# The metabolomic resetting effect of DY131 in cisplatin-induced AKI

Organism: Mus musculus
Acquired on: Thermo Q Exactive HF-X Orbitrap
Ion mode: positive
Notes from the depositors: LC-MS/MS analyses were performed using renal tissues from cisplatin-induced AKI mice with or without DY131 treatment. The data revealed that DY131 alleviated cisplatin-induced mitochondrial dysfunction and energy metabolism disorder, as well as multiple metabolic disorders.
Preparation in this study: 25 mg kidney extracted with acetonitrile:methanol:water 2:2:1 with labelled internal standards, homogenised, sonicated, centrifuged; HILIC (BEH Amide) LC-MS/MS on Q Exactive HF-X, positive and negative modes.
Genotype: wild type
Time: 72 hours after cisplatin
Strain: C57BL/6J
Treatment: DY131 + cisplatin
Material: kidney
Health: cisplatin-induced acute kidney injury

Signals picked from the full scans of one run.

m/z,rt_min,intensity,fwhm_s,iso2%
552.5,10.00,7.5e3,8,-
211.1,10.02,2.6e4,24,-
219.2,10.02,1.1e4,15,-
192.1,10.02,7.0e3,28,-
83.1,10.04,3.3e5,50,-
663.4,10.04,1.4e4,10,-
324.1,10.04,9.5e3,100,-
279.2,10.05,8.6e3,23,-
155.1,10.07,2.4e4,7,-
197.2,10.07,1.7e4,16,-
256.3,10.09,2.6e5,5,-
187.1,10.09,3.8e4,21,-
196.0,10.09,1.2e4,59,-
457.2,10.09,7.9e3,13,-
237.2,10.10,7.3e4,8,-
359.1,10.10,6.3e4,36,-
252.2,10.10,5.3e4,52,-
191.2,10.10,4.8e4,20,-
288.1,10.10,3.0e4,67,-
121.1,10.10,1.8e4,61,-
402.1,10.10,8.6e3,42,-
235.2,10.10,7.6e3,13,-
181.0,10.12,1.4e5,10,-
225.2,10.12,6.9e4,14,-
199.2,10.12,3.1e4,12,-
134.1,10.12,2.5e4,28,-
292.2,10.12,1.3e4,31,-
201.1,10.12,5.4e3,7,-
420.3,10.13,6.1e3,26,-
297.2,10.13,5.1e3,11,-
177.1,10.15,6.4e4,23,-
80.0,10.15,3.3e4,85,-
329.2,10.15,1.4e4,5,-
253.2,10.15,1.2e4,6,-
330.1,10.15,9.5e3,17,-
327.2,10.15,7.1e3,23,-
153.1,10.17,6.2e4,29,-
430.2,10.17,1.5e4,23,-
230.2,10.18,6.1e3,20,-
72.1,10.20,1.0e4,19,-
211.2,10.23,1.8e4,8,-
269.1,10.23,9.0e3,5,-
297.0,10.23,4.5e3,8,-
104.1,10.25,2.5e5,16,-
323.2,10.25,1.0e4,9,-
181.0,10.27,1.1e5,12,-
310.2,10.27,3.9e4,4,-
248.1,10.27,4.8e3,13,-
187.1,10.28,3.6e4,9,-
685.2,10.28,6.6e3,12,-
291.1,10.28,6.3e3,14,-
251.2,10.28,6.0e3,33,-
199.2,10.30,3.0e4,7,-
302.1,10.30,1.1e4,72,-
269.1,10.30,9.5e3,6,-
334.1,10.30,8.8e3,24,-
303.1,10.30,4.5e3,8,-
240.1,10.30,4.1e3,6,-
196.2,10.32,1.1e4,44,-
433.3,10.32,8.2e3,21,-
261.1,10.32,6.9e3,12,-
197.2,10.33,1.4e4,11,-
282.2,10.33,7.1e3,34,-
435.2,10.33,4.9e3,11,-
231.0,10.33,4.5e3,10,-
265.1,10.35,2.8e4,33,-
229.2,10.35,4.6e3,11,-
223.1,10.37,5.1e3,16,-
359.1,10.38,4.7e4,20,-
199.2,10.38,3.3e4,4,-
315.1,10.38,1.5e4,31,-
330.1,10.38,9.0e3,14,-
219.1,10.38,5.3e3,16,-
157.1,10.40,1.4e4,15,-
211.2,10.40,1.3e4,11,-
241.2,10.40,5.0e3,7,-
97.1,10.42,1.0e5,29,-
175.1,10.43,2.1e4,10,-
189.1,10.43,4.7e3,11,-
256.3,10.47,9.5e4,11,-
170.1,10.47,7.0e4,5,-
250.2,10.47,9.6e3,19,-
686.2,10.47,3.8e3,9,-
346.9,10.48,7.6e3,38,-
758.2,10.48,5.1e3,7,-
140.1,10.50,6.5e4,27,-
265.1,10.50,2.5e4,11,-
197.2,10.50,1.2e4,18,-
323.2,10.50,9.9e3,12,-
244.9,10.50,7.7e3,33,-
201.1,10.50,6.4e3,22,-
298.1,10.50,6.2e3,23,-
240.1,10.50,4.9e3,8,-
83.1,10.53,1.7e5,17,-
212.2,10.53,4.8e4,22,-
365.0,10.53,3.6e3,9,-
898.8,10.55,6.9e3,17,-
298.3,10.55,5.2e3,10,-
75.0,10.55,5.1e3,14,-
218.2,10.55,4.6e3,28,-
199.2,10.58,3.5e4,12,-
250.1,10.58,9.5e3,9,-
806.6,10.62,1.8e5,8,-
792.6,10.62,1.5e5,4,-
782.6,10.62,1.1e5,8,-
758.6,10.62,9.2e4,5,-
137.0,10.62,7.5e4,4,-
784.6,10.62,5.1e4,8,-
818.6,10.62,4.1e4,8,-
760.6,10.62,3.7e4,8,-
734.6,10.62,1.6e4,9,-
186.1,10.62,1.1e4,17,-
82.1,10.62,7.3e3,28,-
465.0,10.62,4.8e3,7,-
907.8,10.63,6.8e3,11,-
900.8,10.65,9.9e3,16,-
611.2,10.65,4.7e3,13,-
265.1,10.67,2.2e4,4,-
161.1,10.67,9.2e3,7,-
248.1,10.67,5.3e3,13,-
792.6,10.68,1.1e5,4,-
137.0,10.68,8.8e4,6,-
256.3,10.68,5.6e4,28,-
783.6,10.68,3.6e4,4,-
236.1,10.68,2.8e4,13,-
786.6,10.68,2.3e4,8,-
182.1,10.68,2.1e4,6,-
308.2,10.68,1.5e4,36,-
105.1,10.68,1.5e4,10,-
247.1,10.68,1.2e4,25,-
179.1,10.68,9.0e3,12,-
219.1,10.68,4.3e3,19,-
140.1,10.70,8.7e4,14,-
223.0,10.70,6.6e3,45,-
874.8,10.70,5.3e3,14,-
336.2,10.70,5.1e3,10,-
923.7,10.72,7.5e3,16,-
435.2,10.72,3.8e3,15,-
113.1,10.73,2.9e4,11,-
265.1,10.73,2.2e4,13,-
296.2,10.73,5.4e3,7,-
902.8,10.75,2.8e4,22,-
876.8,10.75,8.8e3,14,-
198.1,10.75,8.1e3,9,-
907.8,10.75,7.2e3,5,-
199.2,10.77,3.9e4,15,-
269.1,10.77,8.9e3,13,-
611.2,10.77,6.9e3,14,-
793.6,10.78,1.6e4,55,-
247.1,10.78,1.2e4,7,-
224.1,10.78,1.1e4,17,-
197.1,10.78,9.3e3,6,-
186.1,10.78,7.5e3,24,-
363.0,10.78,5.1e3,17,-
433.3,10.78,4.5e3,10,-
137.0,10.82,1.1e5,6,-
818.6,10.82,6.1e3,8,-
140.1,10.85,9.8e4,7,-
236.1,10.85,2.3e4,8,-
183.1,10.85,7.8e3,18,-
334.1,10.85,6.5e3,11,-
234.0,10.85,5.6e3,9,-
208.2,10.87,1.8e5,17,-
142.1,10.87,2.9e4,18,-
247.1,10.87,1.1e4,4,-
216.1,10.87,6.7e3,52,-
201.1,10.87,3.8e3,5,-
239.1,10.88,9.3e3,5,-
189.1,10.88,6.0e3,16,-
298.1,10.88,5.2e3,17,-
104.1,10.90,3.0e5,39,-
269.1,10.90,9.9e3,6,-
97.1,10.91,8.7e4,8,-
452.3,10.91,4.1e3,12,-
236.1,10.93,2.4e4,5,-
235.2,10.93,6.0e3,32,-
194.2,10.95,9.8e4,7,-
224.2,10.95,1.9e4,9,-
203.0,10.95,7.1e3,14,-
79.0,10.95,5.6e3,10,-
104.1,10.96,3.3e5,6,-
170.1,10.96,3.3e4,7,-
198.1,10.96,1.2e4,12,-
685.2,10.96,6.2e3,37,-
166.1,10.98,2.5e4,10,-
612.2,10.98,9.5e3,7,-
192.1,10.98,6.3e3,30,-
194.2,10.99,1.1e5,4,-
291.1,10.99,1.1e4,41,-
208.2,11.01,2.0e5,11,-
212.2,11.01,1.3e5,22,-
236.1,11.01,2.5e4,7,-
163.1,11.01,2.0e4,6,-
265.1,11.01,2.0e4,16,-
224.2,11.01,2.0e4,7,-
197.1,11.01,9.0e3,19,-
538.2,11.01,6.9e3,43,-
402.1,11.01,5.8e3,11,-
97.1,11.03,1.1e5,9,-
167.1,11.03,5.8e4,10,-
